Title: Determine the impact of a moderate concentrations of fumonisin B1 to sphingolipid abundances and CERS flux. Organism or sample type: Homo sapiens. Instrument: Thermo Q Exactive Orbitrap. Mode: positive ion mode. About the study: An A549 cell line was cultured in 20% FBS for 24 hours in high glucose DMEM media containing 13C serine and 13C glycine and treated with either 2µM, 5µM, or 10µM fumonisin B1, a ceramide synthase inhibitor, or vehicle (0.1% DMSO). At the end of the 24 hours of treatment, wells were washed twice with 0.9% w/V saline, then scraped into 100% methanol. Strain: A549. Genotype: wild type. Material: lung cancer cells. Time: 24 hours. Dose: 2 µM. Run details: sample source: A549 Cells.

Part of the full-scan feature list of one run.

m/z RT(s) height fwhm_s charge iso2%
503.431 711 3.8e5 9 - -
857.587 711 1.3e6 9 - -
613.519 711 1.2e6 4 1 -
1490.105 711 1.1e6 6 1 -
1442.097 711 1.1e6 3 1 64
891.302 711 1.1e6 4 1 -
885.620 711 1.0e6 8 - -
1476.138 711 7.2e5 7 1 -
859.283 711 5.1e5 10 - -
1456.071 711 4.8e5 5 - -
409.382 711 2.9e5 4 - -
1492.066 712 1.6e6 4 1 54
863.306 712 1.5e6 3 - -
1490.058 712 1.2e6 5 1 -
551.504 712 1.1e6 5 - -
1480.072 712 1.0e6 4 1 -
1478.062 712 5.6e5 6 - -
1466.056 712 5.0e5 4 1 -
2193.451 712 4.4e5 2 - -
1492.118 712 1.8e6 6 - -
1558.122 712 1.6e6 4 1 58
1496.105 712 1.5e6 3 1 65
361.273 712 1.4e6 4 - -
484.282 712 1.0e6 5 - -
1576.169 712 6.6e5 4 1 -
747.600 712 5.8e5 4 - -
838.614 712 3.5e5 7 - -
364.261 713 1.8e6 5 - -
1503.158 713 1.4e6 10 - -
1267.854 713 1.0e6 3 - -
1597.189 713 8.4e5 3 - -
1424.048 713 7.6e5 4 1 -
2208.630 713 1.5e6 3 1 -
1467.155 713 1.1e6 2 - -
577.127 713 5.3e5 3 - -
1506.089 714 1.6e6 4 1 -
1265.847 714 1.2e6 4 - -
757.623 714 1.1e6 7 - -
1864.395 714 1.0e6 2 - -
1513.628 714 1.4e6 4 - -
